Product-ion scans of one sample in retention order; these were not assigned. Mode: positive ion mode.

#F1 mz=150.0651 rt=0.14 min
strong (>30%): 105.0284 150.0614
medium (5-30%): 106.0321 113.9591 130.0027 146.0268

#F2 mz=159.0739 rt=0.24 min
strong (>30%): 113.0671 159.0735
medium (5-30%): 84.0397 98.9708 112.0230 114.0501 136.0172 151.0399
weak (<5%): 84.0775 85.0264 85.0610 99.0504 102.0887 115.0839 116.0618 121.0296 122.0197 125.0001 130.0844 141.0633 141.0819

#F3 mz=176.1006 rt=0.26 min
strong (>30%): 159.0740 176.1001
medium (5-30%): 88.0346 113.0690 116.0643 160.0770
weak (<5%): 112.0685 115.0841 130.0930 172.0257

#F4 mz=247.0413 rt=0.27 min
strong (>30%): 247.0444
medium (5-30%): 90.0514 102.0526 106.0323 115.0857 120.0650 130.0456 136.0168 144.9695 150.0614 157.0261 165.0105 175.1117 177.0041 177.0358 186.0743 188.0908 190.0243 190.0459 194.9266 204.9558 215.0533 217.1510 222.9913 231.0980 234.9855 241.0612

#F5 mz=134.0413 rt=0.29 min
strong (>30%): 88.0335 134.0414
medium (5-30%): 89.0428 98.0278 116.0307
weak (<5%): 117.0351

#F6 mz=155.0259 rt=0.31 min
strong (>30%): 92.0085 119.0155 128.0200
medium (5-30%): 91.0326 95.0596 97.0170 98.0095 101.0133 107.0100 110.0255 110.9668 113.9659 119.1465 119.9389 124.0729 128.9824 129.0233 134.0201 134.8315 136.0601 137.0180 139.9997 141.0273 146.9947 147.9966
weak (<5%): 84.0749 100.9875 110.0682 128.1361 132.0261 137.0972 139.0470 147.9610 149.0247

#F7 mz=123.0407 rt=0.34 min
strong (>30%): 95.0441 123.0405
medium (5-30%): 96.0485
weak (<5%): 96.0260

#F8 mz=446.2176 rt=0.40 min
strong (>30%): 132.0989
medium (5-30%): 86.0922 149.0578

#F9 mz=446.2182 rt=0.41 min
strong (>30%): 132.0979
medium (5-30%): 86.0921 149.0550
weak (<5%): 133.0993

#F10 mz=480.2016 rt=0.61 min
strong (>30%): 166.0842
medium (5-30%): 120.0801 121.0753 149.0574 167.0867 310.9612 337.1023
weak (<5%): 267.1535 297.0782 307.0153 313.0411 372.0990 391.0432 433.0071 456.9619

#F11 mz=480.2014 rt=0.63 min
strong (>30%): 166.0845
medium (5-30%): 120.0773 121.0830 167.0879 337.1038
weak (<5%): 164.9206 267.1731 407.0432

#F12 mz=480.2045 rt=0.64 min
strong (>30%): 120.0778 166.0833
medium (5-30%): 167.0992 253.9805 282.9762 285.0323 320.1659 337.0986 340.9941 362.7907
weak (<5%): 133.0576 168.0939 230.9847 232.8776 269.9910 290.9979 351.0070 378.9355 406.9470 417.0136 430.9281

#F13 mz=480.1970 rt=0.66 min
strong (>30%): 166.0837
medium (5-30%): 109.0239 120.0769 121.0747 149.0541 167.0907 197.0063 251.0137 263.0069 267.1623 268.1798 270.9748 271.1024 281.9550 302.9684 329.9840 331.9641 337.0880 352.0641 360.9915 367.0735 375.1093 461.2033 477.2395

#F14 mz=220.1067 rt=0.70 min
strong (>30%): 176.1163
medium (5-30%): 95.0557 167.0193 174.1055 177.1180 220.1052
weak (<5%): 82.0457 82.0616 87.0332 94.0642 133.0074 148.9193 149.1083 157.9708 159.0925 173.1111 175.9588 185.2358 188.9829 198.9595 200.9267 203.0647 207.0617 208.0597 209.0302 211.0558 216.0273

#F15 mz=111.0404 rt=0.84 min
strong (>30%): 111.0416
medium (5-30%): 86.9999 94.0028 96.0058 106.0120

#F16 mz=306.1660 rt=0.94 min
strong (>30%): 147.0736 175.0704 219.1358
medium (5-30%): 86.0938 102.0489 129.0588 132.1004 143.0632 157.0589 176.0774 183.1145 220.1318 270.1409 288.1553 306.1683
weak (<5%): 105.0235 112.9888 131.0027 148.0768 172.0862 187.0902 201.1287 207.0150 215.0175 224.0682 226.9951 229.1132 229.8847 241.0005 258.1398 265.0210 270.1770 271.1494 279.0887 285.9003 288.1256

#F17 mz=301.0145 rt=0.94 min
strong (>30%): 186.0872 221.0586
medium (5-30%): 85.0946 169.0660 219.0505 222.0602 223.0616 243.0600 301.0103
weak (<5%): 81.0642 103.0398 137.0159 185.0803 187.0279 206.0423 211.0553 212.9292 213.9102 216.0738 217.0737 221.0042 224.0891 233.0734 264.1045 283.0120 292.9617 299.1109

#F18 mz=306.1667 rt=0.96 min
strong (>30%): 147.0752 175.0684 219.1341 306.1663
medium (5-30%): 86.0916 129.0656 132.1033 157.0582 162.9655 175.0972 190.1165 201.1215 214.0716 223.0579 229.1249 270.1471 282.0048 288.1538 289.1625
weak (<5%): 143.0874 148.0753 156.1210 176.0735 186.2407 193.0833 194.0009 197.0429 201.1540 203.9369 210.0795 227.1627 260.1632 260.2145 262.0322 269.0526 288.9953

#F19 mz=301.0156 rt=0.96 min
strong (>30%): 186.0887 221.0576
medium (5-30%): 185.0775 219.0399 222.0608 223.0541 301.0155
weak (<5%): 159.0716 187.9213 204.0331 219.9644 234.0801 239.2348 247.0170 273.0743

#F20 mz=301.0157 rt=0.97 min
strong (>30%): 221.0585
medium (5-30%): 185.0810 186.0868 222.0585 223.0631 301.0166
weak (<5%): 195.0482 204.0325 205.0353 220.0482

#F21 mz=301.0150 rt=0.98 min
strong (>30%): 186.0881 221.0562
medium (5-30%): 185.0808 222.0612 223.0530 264.8531 283.1758
weak (<5%): 157.0036 167.9774 187.0929 221.0162 222.0290 224.0493 236.8991 240.9991 243.9771 249.0657 256.1079 265.1436 276.9124

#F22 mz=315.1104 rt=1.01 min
strong (>30%): 149.0570
medium (5-30%): 105.0281 150.0614

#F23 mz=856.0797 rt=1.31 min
strong (>30%): 235.0539
medium (5-30%): 233.0752 234.2437 236.0614 237.0410 436.5296 461.1333 543.0320 644.0119 645.0439
weak (<5%): 234.0619 253.0663 337.1055 414.9829 524.5734 549.9885 562.8495 574.7397 595.9432 640.9073 644.1608 645.0015 681.5169 692.2527 693.9390 738.0183 843.8575

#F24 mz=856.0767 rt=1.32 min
strong (>30%): 233.0752 235.0577 644.0081
medium (5-30%): 236.0598 394.0443 524.9016 542.5728 556.2186 583.5003 610.9858 622.0202 623.9263 645.0231 686.9302 695.9377 723.0804 781.9673
weak (<5%): 237.1102 354.1056 449.9268 497.4423 507.9194 520.9141 527.8890 548.4795 550.7689 554.8527 561.0408 622.9860 640.9417 641.7109 701.9089 715.4822 718.9365 822.7455

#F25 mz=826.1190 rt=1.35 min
strong (>30%): 622.0309
medium (5-30%): 188.0716 189.0785 205.0962 206.0907 540.0025 621.9758 623.0358
weak (<5%): 144.0696 179.0099 270.9849 466.5575 567.1100 595.1707 602.0186 609.9675 622.9946 624.0143 624.0495 656.3489

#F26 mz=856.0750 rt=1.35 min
strong (>30%): 233.0776 235.0575 644.0109
medium (5-30%): 235.2926 236.0573 432.9958 439.0970 442.9743 463.1910 538.1364 549.9261 567.3872 606.4340 622.0455 630.8918 645.0121 651.7211 652.8586 654.7980 683.8707 767.8423 795.2223 813.8873
weak (<5%): 234.0809 490.9460 502.9795 618.9311 628.3824 646.0084 745.9589

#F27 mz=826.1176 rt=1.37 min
strong (>30%): 205.0972 622.0303
medium (5-30%): 188.0649 206.0988 623.0343
weak (<5%): 399.9460 454.0110 589.7316 593.4417 607.4373 624.0117 643.9924 695.8936 712.5162

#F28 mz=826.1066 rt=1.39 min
strong (>30%): 188.0677 205.0966 622.0273
medium (5-30%): 205.1239 286.0666 623.0293 635.9982 709.9633
weak (<5%): 189.0438 189.0694 206.0990 208.0491 359.0298 482.0954 495.9994 523.0029 538.9832 540.0067 545.9653 580.3268 611.8955 621.9572 630.9615 693.9529 721.7844 743.8977 760.9702 809.6104

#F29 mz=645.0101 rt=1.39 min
strong (>30%): 337.1088 645.0102
medium (5-30%): 149.0519 230.8831 286.0866 300.8643 330.1908 346.9050 414.0227 421.8490 447.9868 466.1085 519.7271 552.9734 569.1445 570.3671 584.9924 587.1093 643.2711

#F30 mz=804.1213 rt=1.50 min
strong (>30%): 183.0975
medium (5-30%): 183.0683 184.0997 644.0104
weak (<5%): 407.0142 438.9105 444.8250 505.7763 550.9904 626.9338 673.9780 678.0079

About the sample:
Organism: Homo sapiens
MS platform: maXis
Clinical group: healthy
Material: skin
Dataset: DrugMetabolism
Repository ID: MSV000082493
